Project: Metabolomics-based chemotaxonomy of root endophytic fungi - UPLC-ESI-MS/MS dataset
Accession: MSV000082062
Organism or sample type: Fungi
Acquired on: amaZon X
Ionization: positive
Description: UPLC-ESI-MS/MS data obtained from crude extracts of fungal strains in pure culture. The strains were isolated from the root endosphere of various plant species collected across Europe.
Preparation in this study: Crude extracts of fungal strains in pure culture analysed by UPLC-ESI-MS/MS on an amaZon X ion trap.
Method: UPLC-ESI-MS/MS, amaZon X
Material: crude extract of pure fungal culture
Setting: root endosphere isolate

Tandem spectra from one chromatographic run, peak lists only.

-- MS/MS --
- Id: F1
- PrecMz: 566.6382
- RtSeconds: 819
m/e|Relative
548.3262|1.00
549.3071|0.38
316.1467|0.30
530.3257|0.13
298.0787|0.11
550.3521|0.07
531.3527|0.06
299.0742|0.06
230.0363|0.04

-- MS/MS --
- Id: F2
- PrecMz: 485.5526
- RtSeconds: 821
m/e|Relative
466.3091|1.00
450.5103|0.90
185.1435|0.83
467.2791|0.69
468.2658|0.64
228.1927|0.62
255.1394|0.57
439.2646|0.47
451.4712|0.43
330.1402|0.42
442.3303|0.42
329.1526|0.42
427.2957|0.42
300.2231|0.35

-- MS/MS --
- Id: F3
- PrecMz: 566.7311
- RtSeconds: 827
m/e|Relative
548.3486|1.00
550.3118|0.45
549.3745|0.38
301.1036|0.36
316.0964|0.20
250.2156|0.18
532.3046|0.15
522.4022|0.11
317.0803|0.10
298.1160|0.09
257.1348|0.07
429.2619|0.07
530.3049|0.07
207.0239|0.07

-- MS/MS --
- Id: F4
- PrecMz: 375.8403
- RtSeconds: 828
m/e|Relative
251.1012|1.00
157.0751|0.27
252.1203|0.20
356.2239|0.15
236.0986|0.12
209.0803|0.12
346.2136|0.06
195.0492|0.05
169.0875|0.05
197.0813|0.05
249.1720|0.04
171.0645|0.04
223.1379|0.04
142.0456|0.04

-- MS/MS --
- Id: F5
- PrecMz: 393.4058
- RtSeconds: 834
m/e|Relative
281.1096|1.00
148.9924|0.40
279.0685|0.20
282.0943|0.10
166.9921|0.07
260.8287|0.06
260.0385|0.05

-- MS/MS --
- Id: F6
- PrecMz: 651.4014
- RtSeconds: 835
m/e|Relative
615.3643|1.00
533.3278|0.30
616.4025|0.25
634.2924|0.13
617.3156|0.13
631.4629|0.12
593.3746|0.11
635.2809|0.10
649.4055|0.10
633.4033|0.09
505.4380|0.08
632.3095|0.07
613.2775|0.07
551.2631|0.07

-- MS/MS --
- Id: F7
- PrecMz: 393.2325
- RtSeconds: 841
m/e|Relative
149.0090|1.00
279.0497|0.95
281.1326|0.44
167.0074|0.25
280.0350|0.19
149.9812|0.18
113.0246|0.18
268.1111|0.14
260.1561|0.09
278.6977|0.06
237.1779|0.05
309.1271|0.05
333.1156|0.05
377.0391|0.05

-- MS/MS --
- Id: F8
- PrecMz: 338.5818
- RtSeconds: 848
m/e|Relative
303.3060|1.00
321.2711|0.94
304.2951|0.34
322.3182|0.25
163.1515|0.12
111.0498|0.10
149.0788|0.10
123.1131|0.09
282.2514|0.08
135.0948|0.08
240.2054|0.07
121.0919|0.06
191.1320|0.06
268.2020|0.06

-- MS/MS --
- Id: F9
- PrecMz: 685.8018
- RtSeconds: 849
m/e|Relative
668.3448|1.00
683.5911|0.97
400.2404|0.86
642.2435|0.84
681.6997|0.82
650.5844|0.73
612.5995|0.71
538.4015|0.68
383.2437|0.67
613.3423|0.66
197.9903|0.61
466.3664|0.60
343.0349|0.59
666.7117|0.58

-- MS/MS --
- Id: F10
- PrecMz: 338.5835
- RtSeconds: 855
m/e|Relative
321.2682|1.00
303.2806|0.93
322.2783|0.32
304.2745|0.28
149.1344|0.18
135.1728|0.12
163.1436|0.10
191.1756|0.10
254.2201|0.09
123.1386|0.08
177.1550|0.08
282.2116|0.07
205.1301|0.07
121.1256|0.07

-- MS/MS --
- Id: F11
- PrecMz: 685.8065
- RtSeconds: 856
m/e|Relative
649.3359|1.00
668.4743|0.77
619.3969|0.73
651.3935|0.68
680.6080|0.56
274.0217|0.54
678.7416|0.52
616.4593|0.47
307.1782|0.45
647.5093|0.45
665.5679|0.44
674.8967|0.43
459.4912|0.41
422.2404|0.39

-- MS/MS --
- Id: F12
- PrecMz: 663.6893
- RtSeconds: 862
m/e|Relative
607.2943|1.00
551.3116|0.81
552.2321|0.32
608.2715|0.28
495.2721|0.26
496.2803|0.15
593.4075|0.11
549.3527|0.07
336.1212|0.04

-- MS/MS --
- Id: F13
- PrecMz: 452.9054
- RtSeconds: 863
m/e|Relative
312.3359|1.00
313.3203|0.18
310.3213|0.10
172.1729|0.09
436.2115|0.08
184.1895|0.08

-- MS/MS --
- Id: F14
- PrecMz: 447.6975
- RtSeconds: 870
m/e|Relative
200.0444|1.00
429.2511|0.57
430.2899|0.15
172.0196|0.13
200.9920|0.11
195.0471|0.10
318.1765|0.10
403.3026|0.10
428.2394|0.08
130.0438|0.05
201.9892|0.05
336.1509|0.04
431.2099|0.04
224.0900|0.04

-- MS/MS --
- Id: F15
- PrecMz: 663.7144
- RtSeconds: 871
m/e|Relative
607.3136|1.00
551.2651|0.82
552.2271|0.32
549.2853|0.31
336.1639|0.23
608.2971|0.23
495.2449|0.22
593.3511|0.19
496.2154|0.14
616.4391|0.11
449.2263|0.06
553.2394|0.06
550.2701|0.05
337.1684|0.05

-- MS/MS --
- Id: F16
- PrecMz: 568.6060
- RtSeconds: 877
m/e|Relative
550.3561|1.00
551.3376|0.42
316.1240|0.35
298.0956|0.16
532.3073|0.16
232.0414|0.16
317.1674|0.11
552.3265|0.11
230.0128|0.09
482.2846|0.09
300.1840|0.09
252.2623|0.09
388.3441|0.08
228.0071|0.06

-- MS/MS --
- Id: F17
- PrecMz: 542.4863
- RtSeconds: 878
m/e|Relative
524.3245|1.00
316.0896|0.35
525.3320|0.30
495.3579|0.15
506.3088|0.13
507.3500|0.11
226.2466|0.11
317.0723|0.11
272.0877|0.08
522.5674|0.08
232.0442|0.08
256.2240|0.08
300.1195|0.08
437.3805|0.07

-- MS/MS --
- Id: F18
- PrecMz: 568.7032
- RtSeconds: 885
m/e|Relative
313.1326|1.00
550.3361|0.65
552.3046|0.50
551.3094|0.36
316.0992|0.35
301.0705|0.33
271.1209|0.23
255.1596|0.20
252.2197|0.19
500.3093|0.11
213.0813|0.08
232.0138|0.08
532.3674|0.08
314.0898|0.08

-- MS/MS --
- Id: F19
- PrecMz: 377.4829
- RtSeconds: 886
m/e|Relative
159.0900|1.00
171.0731|0.81
157.0841|0.56
197.0739|0.38
253.1504|0.25
172.1177|0.16
251.1223|0.15
293.1949|0.14
129.0683|0.14
160.0981|0.13
185.1042|0.13
142.1010|0.12
199.1375|0.10
211.0562|0.10

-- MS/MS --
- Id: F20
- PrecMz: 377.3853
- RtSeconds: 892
m/e|Relative
251.1354|1.00
293.1710|0.97
253.1435|0.41
249.1107|0.40
307.1835|0.26
252.1368|0.26
157.0846|0.24
171.1165|0.22
283.2187|0.21
297.1757|0.19
211.1043|0.17
237.1151|0.16
183.1005|0.15
195.0341|0.14

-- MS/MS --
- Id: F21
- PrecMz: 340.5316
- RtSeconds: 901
m/e|Relative
200.1545|1.00
284.2786|0.85
270.1641|0.68
214.1280|0.64
186.2229|0.61
298.2883|0.61
121.0314|0.60
135.0985|0.56
228.1961|0.54
322.2842|0.48
107.0746|0.45
256.2531|0.42
304.2991|0.39
123.0307|0.25

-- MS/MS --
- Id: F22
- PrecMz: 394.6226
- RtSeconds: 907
m/e|Relative
134.0862|1.00
322.2508|0.53
323.1960|0.49
135.0677|0.10
148.1637|0.09
282.2088|0.08
324.2797|0.06
308.2823|0.05
251.1746|0.05

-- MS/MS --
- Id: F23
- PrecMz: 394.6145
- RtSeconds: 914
m/e|Relative
134.0877|1.00
323.2033|0.46
322.2495|0.38
336.2277|0.10
135.0998|0.09
324.2443|0.09
282.1954|0.07
252.1082|0.04

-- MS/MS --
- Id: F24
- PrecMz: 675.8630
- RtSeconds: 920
m/e|Relative
336.1263|1.00
563.2226|0.83
350.1570|0.43
541.2963|0.39
549.3149|0.36
419.1161|0.19
564.2308|0.17
463.2161|0.15
337.1006|0.15
638.4756|0.15
542.2769|0.14
218.0495|0.13
449.2072|0.12
464.2423|0.11

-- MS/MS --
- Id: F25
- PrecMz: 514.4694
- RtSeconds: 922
m/e|Relative
422.5062|1.00
423.4593|0.35
240.2077|0.22

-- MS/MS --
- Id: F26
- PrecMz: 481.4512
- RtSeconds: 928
m/e|Relative
355.1878|1.00
356.1914|0.27
325.1456|0.11
453.2845|0.05

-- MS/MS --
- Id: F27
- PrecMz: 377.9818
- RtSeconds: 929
m/e|Relative
171.1054|1.00
293.1685|0.99
253.1321|0.80
159.1089|0.68
157.0772|0.66
251.1854|0.61
197.0991|0.54
309.2029|0.51
295.2025|0.39
199.1361|0.35
185.1651|0.26
172.0661|0.24
155.1018|0.24
283.2267|0.24

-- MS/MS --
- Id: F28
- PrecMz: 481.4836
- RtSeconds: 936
m/e|Relative
355.1979|1.00
356.1535|0.19
325.1411|0.17
283.0923|0.09
453.2609|0.07
326.1700|0.04

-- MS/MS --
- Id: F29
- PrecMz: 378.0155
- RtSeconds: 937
m/e|Relative
311.0493|1.00
253.1676|0.95
159.0710|0.63
295.1207|0.61
307.1826|0.58
157.1326|0.51
309.2002|0.51
171.1613|0.45
293.1510|0.44
251.0979|0.40
252.1554|0.39
320.1640|0.32
213.0673|0.30
183.0500|0.29

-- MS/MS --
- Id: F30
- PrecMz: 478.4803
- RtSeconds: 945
m/e|Relative
354.0786|1.00
191.9823|0.95
460.1958|0.69
311.0894|0.49
356.0851|0.45
270.0399|0.44
312.0127|0.36
217.9817|0.35
247.9581|0.33
461.2249|0.28
246.9714|0.27
336.1292|0.27
337.0979|0.19
355.0974|0.19

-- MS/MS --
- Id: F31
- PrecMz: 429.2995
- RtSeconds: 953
m/e|Relative
309.2484|1.00
311.2184|0.91
411.2995|0.34
410.2127|0.33
409.3777|0.23
393.2926|0.20
261.0678|0.15
392.2932|0.13
147.0939|0.13
356.2052|0.12
408.9623|0.10
300.1172|0.10
310.3157|0.10
303.7731|0.10

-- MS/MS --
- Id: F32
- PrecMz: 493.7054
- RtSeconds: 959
m/e|Relative
381.2076|1.00
382.2206|0.20
269.0782|0.13

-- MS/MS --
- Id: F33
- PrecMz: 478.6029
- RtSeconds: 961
m/e|Relative
354.0688|1.00
191.9614|0.73
460.1880|0.59
356.0605|0.45
270.0545|0.39
218.0028|0.35
336.0207|0.30
311.0007|0.29
461.2392|0.23
247.0322|0.21
248.0113|0.16
271.9956|0.16
311.9233|0.15
231.9895|0.12

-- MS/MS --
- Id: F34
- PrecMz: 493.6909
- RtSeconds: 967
m/e|Relative
381.2380|1.00
382.2324|0.22
269.0740|0.12
476.1763|0.07
475.3295|0.04

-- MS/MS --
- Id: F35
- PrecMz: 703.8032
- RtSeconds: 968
m/e|Relative
569.3276|1.00
419.1383|0.72
570.3676|0.49
571.3365|0.42
420.1981|0.17
350.1711|0.13
577.3518|0.13
263.0475|0.13
379.2104|0.12
435.3657|0.11
566.8323|0.10
578.2169|0.10
635.3465|0.10
563.3967|0.09

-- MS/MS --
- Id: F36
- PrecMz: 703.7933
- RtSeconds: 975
m/e|Relative
350.1208|1.00
419.1383|0.79
577.1454|0.55
569.3765|0.42
232.0451|0.30
647.3657|0.24
476.9932|0.23
351.1483|0.20
420.1249|0.19
657.3500|0.19
578.2701|0.17
435.2827|0.17
438.3040|0.16
686.3995|0.15

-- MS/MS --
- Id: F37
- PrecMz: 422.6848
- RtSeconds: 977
m/e|Relative
336.2255|1.00
337.2802|0.29
134.0898|0.18
148.0994|0.13
322.2552|0.12
350.2799|0.08
351.2714|0.06

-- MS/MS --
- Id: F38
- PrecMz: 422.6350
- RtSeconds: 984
m/e|Relative
336.2545|1.00
337.2221|0.32
322.2538|0.13
148.0694|0.11
350.2369|0.09
134.1347|0.09
351.1830|0.05
296.1784|0.04

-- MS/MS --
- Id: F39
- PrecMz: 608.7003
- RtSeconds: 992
m/e|Relative
571.4139|1.00
551.1969|0.47
166.9595|0.37
429.1780|0.35
354.9693|0.35
458.2409|0.33
438.1783|0.30
345.3343|0.28
330.1156|0.28
589.3186|0.26
517.2408|0.25
598.8042|0.25
572.4383|0.24
540.3077|0.24

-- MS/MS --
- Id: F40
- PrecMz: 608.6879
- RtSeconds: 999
m/e|Relative
354.9875|1.00
491.2603|0.64
551.2971|0.51
590.3898|0.39
581.1893|0.38
324.1005|0.37
573.2334|0.37
563.2737|0.36
544.1944|0.35
543.4030|0.34
371.0006|0.33
202.9282|0.32
550.3768|0.32
351.1423|0.31

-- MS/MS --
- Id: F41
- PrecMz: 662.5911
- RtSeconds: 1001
m/e|Relative
549.2460|1.00
336.1168|0.91
449.2436|0.35
550.2520|0.25
337.1014|0.18
380.3341|0.17
218.0134|0.15
551.2109|0.11
450.2120|0.09
354.1053|0.06
236.0901|0.05
495.1725|0.05
381.3275|0.05
435.1461|0.04

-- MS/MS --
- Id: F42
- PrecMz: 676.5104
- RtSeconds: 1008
m/e|Relative
563.2805|1.00
336.1321|0.86
350.1596|0.43
549.2020|0.33
463.2475|0.31
564.2330|0.25
218.0263|0.14
449.1880|0.13
337.1690|0.13
351.1168|0.09
232.1186|0.07
236.0938|0.07
565.2540|0.07
354.1837|0.07

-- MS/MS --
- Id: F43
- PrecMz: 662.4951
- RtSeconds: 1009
m/e|Relative
549.2534|1.00
336.1455|0.87
449.2121|0.33
337.1210|0.28
550.2328|0.22
380.3031|0.12
354.1190|0.12
551.2643|0.10
218.1204|0.09
450.2274|0.08
489.3272|0.07
607.2639|0.07
495.3281|0.06
543.4031|0.06

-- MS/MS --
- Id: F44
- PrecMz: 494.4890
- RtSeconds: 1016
m/e|Relative
270.2896|1.00
476.1360|0.17
271.2960|0.15
298.2615|0.14
460.1466|0.05
477.1891|0.04

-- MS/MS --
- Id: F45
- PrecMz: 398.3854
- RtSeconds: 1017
m/e|Relative
340.2953|1.00
253.2203|0.85
296.2628|0.82
396.1967|0.77
157.0658|0.72
240.2262|0.69
312.1829|0.64
355.3176|0.56
354.3392|0.50
256.3078|0.49
199.0047|0.47
378.2326|0.47
130.0947|0.42
152.1465|0.42

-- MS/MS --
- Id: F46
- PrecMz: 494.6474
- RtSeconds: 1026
m/e|Relative
270.2977|1.00
271.2837|0.15
298.3394|0.14
476.1261|0.10
242.1704|0.05

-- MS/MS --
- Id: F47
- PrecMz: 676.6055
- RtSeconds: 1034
m/e|Relative
336.1324|1.00
563.2104|0.97
549.2488|0.45
350.1268|0.43
463.2010|0.36
564.2407|0.26
337.1070|0.19
449.2440|0.16
218.0577|0.14
354.0843|0.14
550.1872|0.12
351.1668|0.11
232.1127|0.11
368.2242|0.09

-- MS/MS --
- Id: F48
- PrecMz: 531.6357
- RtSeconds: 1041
m/e|Relative
195.0847|1.00
514.5093|0.67
251.0567|0.62
515.4698|0.32
359.2696|0.23
362.7779|0.22
337.2725|0.16
349.1168|0.13
360.1888|0.11
339.2092|0.09
430.2009|0.09
529.3099|0.08
512.4750|0.07
485.2599|0.07

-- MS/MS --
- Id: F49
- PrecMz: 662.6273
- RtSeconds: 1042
m/e|Relative
549.2361|1.00
336.1444|0.88
449.2387|0.40
337.1572|0.23
550.2026|0.20
380.3023|0.19
218.0369|0.15
354.1253|0.11
450.1617|0.10
381.3210|0.08
551.2695|0.08
543.3689|0.04

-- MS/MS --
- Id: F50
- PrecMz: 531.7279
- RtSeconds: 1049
m/e|Relative
195.0930|1.00
514.4440|0.97
251.0235|0.52
515.4427|0.52
362.7950|0.40
349.1875|0.24
337.2675|0.19
359.1750|0.17
430.2024|0.12
196.0735|0.09
360.2278|0.07
221.9912|0.06
361.2233|0.06
351.1780|0.06

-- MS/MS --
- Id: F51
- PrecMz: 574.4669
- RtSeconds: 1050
m/e|Relative
556.4860|1.00
538.4442|0.59
557.5217|0.39
280.2936|0.25
539.4569|0.25
276.2504|0.21
235.0942|0.17
394.2660|0.11
259.1962|0.09
277.2667|0.09
526.5230|0.08
558.5332|0.08
376.3187|0.07
291.1199|0.07

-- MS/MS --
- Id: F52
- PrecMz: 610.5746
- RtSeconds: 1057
m/e|Relative
355.0306|1.00
355.9890|0.31
268.9141|0.17
357.0016|0.14
284.9894|0.07

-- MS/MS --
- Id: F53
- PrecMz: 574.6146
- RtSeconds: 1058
m/e|Relative
556.4433|1.00
538.5087|0.65
557.4734|0.38
539.5052|0.35
280.2346|0.25
276.2182|0.19
394.2716|0.17
507.2983|0.16
235.0809|0.16
376.2618|0.15
291.1759|0.11
277.2394|0.11
526.5181|0.08
259.2469|0.08

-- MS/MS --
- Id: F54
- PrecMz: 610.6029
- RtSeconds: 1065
m/e|Relative
355.0110|1.00
356.0086|0.36
356.9868|0.13
268.9112|0.12
283.2513|0.09
269.9312|0.04
284.9455|0.04

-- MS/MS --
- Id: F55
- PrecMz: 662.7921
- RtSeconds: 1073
m/e|Relative
380.2993|1.00
381.2933|0.26
549.2430|0.14
336.1198|0.14
449.2025|0.05
550.2276|0.05
551.2321|0.04
607.2957|0.04

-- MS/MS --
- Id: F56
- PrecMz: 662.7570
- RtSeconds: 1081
m/e|Relative
380.3059|1.00
381.2787|0.25
549.2043|0.19
336.1562|0.15
551.2718|0.12
607.3600|0.06
495.2149|0.05
218.0491|0.05
449.1862|0.05
550.1777|0.04
523.3966|0.04

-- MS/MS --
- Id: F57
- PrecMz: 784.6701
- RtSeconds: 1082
m/e|Relative
549.4313|1.00
548.4439|0.57
765.0225|0.28
751.5043|0.25
550.2180|0.23
767.5285|0.23
742.4147|0.20
758.9956|0.19
502.1932|0.17
368.1158|0.16
747.5865|0.15
761.6550|0.15
770.1782|0.14
781.7407|0.14

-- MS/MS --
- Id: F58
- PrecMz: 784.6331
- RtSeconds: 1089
m/e|Relative
549.4600|1.00
740.0848|0.25
632.5219|0.24
742.7793|0.21
550.3654|0.20
561.5531|0.18
685.5547|0.16
773.9288|0.15
765.0294|0.14
390.8655|0.14
630.6163|0.13
529.6144|0.13
473.1824|0.12
764.3834|0.11

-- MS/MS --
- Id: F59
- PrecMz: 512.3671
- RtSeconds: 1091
m/e|Relative
376.0077|1.00
388.0388|0.98
350.0372|0.78
390.0388|0.68
389.0044|0.42
473.0591|0.25
471.0989|0.23
391.0790|0.21
352.0029|0.20
378.0001|0.18
495.1487|0.17
392.0228|0.17
472.0077|0.17
491.0676|0.15

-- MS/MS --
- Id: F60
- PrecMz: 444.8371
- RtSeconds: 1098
m/e|Relative
345.8681|1.00
399.2219|0.51
365.0194|0.47
398.7481|0.34
366.1879|0.29
365.8972|0.29
364.1248|0.27
366.4431|0.23
366.8022|0.21
367.1531|0.20
398.1244|0.20
398.4329|0.19
368.1088|0.18
343.8596|0.16

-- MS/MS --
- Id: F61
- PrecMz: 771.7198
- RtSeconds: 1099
m/e|Relative
741.3412|1.00
742.3794|0.43
567.1719|0.19
711.3652|0.17
712.4180|0.12
743.3760|0.12
753.3215|0.09
597.1483|0.08
755.6621|0.07
758.1157|0.07
626.4832|0.06
713.3092|0.05
744.7672|0.05
725.9766|0.05

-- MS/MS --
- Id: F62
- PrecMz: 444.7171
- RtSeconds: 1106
m/e|Relative
345.8633|1.00
397.9597|0.56
365.9461|0.40
398.1372|0.40
398.7923|0.38
367.1666|0.38
399.1530|0.38
399.8971|0.32
364.7372|0.31
365.3241|0.30
365.0787|0.29
366.4168|0.27
428.2356|0.23
343.9564|0.21

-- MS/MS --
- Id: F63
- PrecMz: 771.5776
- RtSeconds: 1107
m/e|Relative
741.3682|1.00
742.3278|0.48
712.3675|0.23
711.3478|0.13
743.4049|0.11
595.2310|0.09
597.1787|0.09
753.3710|0.09
731.7094|0.07
565.2480|0.06
739.7153|0.06
723.3526|0.06
523.2195|0.05
724.6854|0.05

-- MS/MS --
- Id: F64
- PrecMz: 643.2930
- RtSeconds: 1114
m/e|Relative
551.9127|1.00
600.9281|0.98
587.8510|0.89
552.9590|0.75
577.1786|0.73
603.7428|0.61
632.1520|0.59
598.5716|0.59
618.6167|0.59
542.7227|0.56
550.9767|0.55
631.8972|0.50
544.5985|0.43
537.2903|0.42

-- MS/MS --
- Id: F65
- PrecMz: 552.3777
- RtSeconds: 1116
m/e|Relative
361.8715|1.00
534.1738|0.77
514.1750|0.49
491.9649|0.46
530.5437|0.36
505.0375|0.35
362.8256|0.34
550.7893|0.31
529.6626|0.29
492.9244|0.29
493.7079|0.27
287.8982|0.26
526.6185|0.24
541.2874|0.23

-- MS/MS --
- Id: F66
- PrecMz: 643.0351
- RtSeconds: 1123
m/e|Relative
550.9111|1.00
619.7351|0.60
584.9370|0.39
551.9181|0.37
593.7096|0.28
624.5507|0.26
620.2354|0.25
595.7425|0.24
549.8411|0.24
552.9949|0.24
608.0713|0.23
591.9912|0.23
610.8032|0.23
411.0852|0.23

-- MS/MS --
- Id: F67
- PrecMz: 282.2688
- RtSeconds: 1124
m/e|Relative
247.2101|1.00
265.2579|0.69
263.1062|0.28
248.2261|0.25
191.1183|0.25
266.1808|0.23
210.0770|0.22
163.2036|0.20
259.8409|0.18
198.1637|0.18
261.8838|0.15
195.0717|0.12
149.1693|0.12
121.0563|0.10

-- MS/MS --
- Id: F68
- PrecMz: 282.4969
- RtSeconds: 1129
m/e|Relative
247.1763|1.00
265.1508|0.29
266.2209|0.22
149.0716|0.22
177.0874|0.17
248.1907|0.16
137.1680|0.14
237.0224|0.14
263.1897|0.12
139.1360|0.12
135.0250|0.11
109.0607|0.09
153.0825|0.09
136.0842|0.08

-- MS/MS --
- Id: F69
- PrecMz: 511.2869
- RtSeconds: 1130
m/e|Relative
492.0679|1.00
504.0319|0.82
491.3564|0.66
492.3359|0.55
488.2454|0.54
498.8684|0.49
482.6906|0.49
503.6959|0.48
507.0082|0.46
485.9739|0.44
484.9548|0.42
498.2574|0.41
475.8672|0.39
487.5143|0.38

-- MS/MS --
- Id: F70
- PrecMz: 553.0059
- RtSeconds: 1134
m/e|Relative
361.8666|1.00
494.3228|0.30
534.2640|0.29
523.5848|0.20
523.1758|0.18
362.8206|0.17
535.2432|0.11
492.0370|0.10
363.6782|0.09
493.7839|0.09
524.0507|0.09
525.9399|0.08
543.9910|0.08
497.2343|0.08

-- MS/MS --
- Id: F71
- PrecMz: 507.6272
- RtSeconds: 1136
m/e|Relative
489.2602|1.00
460.8709|0.39
481.7326|0.35
471.6688|0.34
428.2947|0.32
490.2411|0.29
490.0898|0.29
429.4417|0.29
427.8017|0.24
428.8159|0.24
448.0323|0.21
461.8162|0.20
431.0725|0.20
488.9383|0.19

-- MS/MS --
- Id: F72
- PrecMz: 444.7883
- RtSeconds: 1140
m/e|Relative
345.9156|1.00
399.1274|0.86
344.8661|0.84
365.4413|0.71
398.0438|0.70
366.3228|0.68
365.9842|0.48
310.0580|0.46
435.9604|0.42
364.9524|0.38
368.1576|0.38
338.1505|0.34
367.4510|0.32
371.7246|0.30

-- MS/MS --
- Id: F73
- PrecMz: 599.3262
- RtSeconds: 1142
m/e|Relative
551.9803|1.00
553.1665|0.58
579.9241|0.55
552.8164|0.47
548.5865|0.46
458.1159|0.45
525.4907|0.42
583.4577|0.35
569.7075|0.32
547.6786|0.31
555.2377|0.26
366.8974|0.25
568.1011|0.25
580.5557|0.25

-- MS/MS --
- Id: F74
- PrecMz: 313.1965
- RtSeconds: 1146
m/e|Relative
253.2065|1.00
257.2390|0.94
109.1164|0.58
151.1386|0.55
181.1155|0.54
305.1524|0.45
296.1161|0.39
123.0666|0.33
220.1784|0.29
311.3032|0.27
219.1569|0.26
250.8969|0.25
295.1782|0.23
136.0533|0.23

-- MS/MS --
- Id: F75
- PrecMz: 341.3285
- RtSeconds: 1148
m/e|Relative
109.0894|1.00
285.2728|0.57
123.0988|0.50
213.9595|0.40
322.2440|0.37
275.2405|0.34
227.2405|0.31
320.6815|0.30
239.0534|0.26
117.0530|0.26
313.2916|0.25
337.0773|0.25
321.2803|0.23
265.2117|0.22

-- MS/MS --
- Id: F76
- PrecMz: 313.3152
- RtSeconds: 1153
m/e|Relative
257.2435|1.00
137.1027|0.95
311.7413|0.50
167.1781|0.44
117.1468|0.42
293.1780|0.37
239.1687|0.37
237.2402|0.32
311.1781|0.30
123.0486|0.30
290.8029|0.23
151.0262|0.23
121.1150|0.21
100.1158|0.20

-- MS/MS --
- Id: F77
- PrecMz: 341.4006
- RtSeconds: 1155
m/e|Relative
249.1573|1.00
285.2380|0.66
111.1520|0.58
320.2048|0.48
338.7728|0.45
294.9072|0.44
306.9634|0.40
325.3969|0.35
228.0844|0.34
139.0787|0.32
322.9021|0.30
318.1752|0.28
108.9936|0.27
322.0607|0.26

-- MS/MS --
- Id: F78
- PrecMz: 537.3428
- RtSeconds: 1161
m/e|Relative
499.0531|1.00
514.3035|0.58
437.7796|0.55
453.3968|0.54
515.2095|0.48
518.5217|0.43
519.4307|0.41
254.8906|0.39
474.6784|0.39
280.1155|0.38
272.0844|0.38
392.9592|0.38
522.2091|0.34
511.0841|0.20
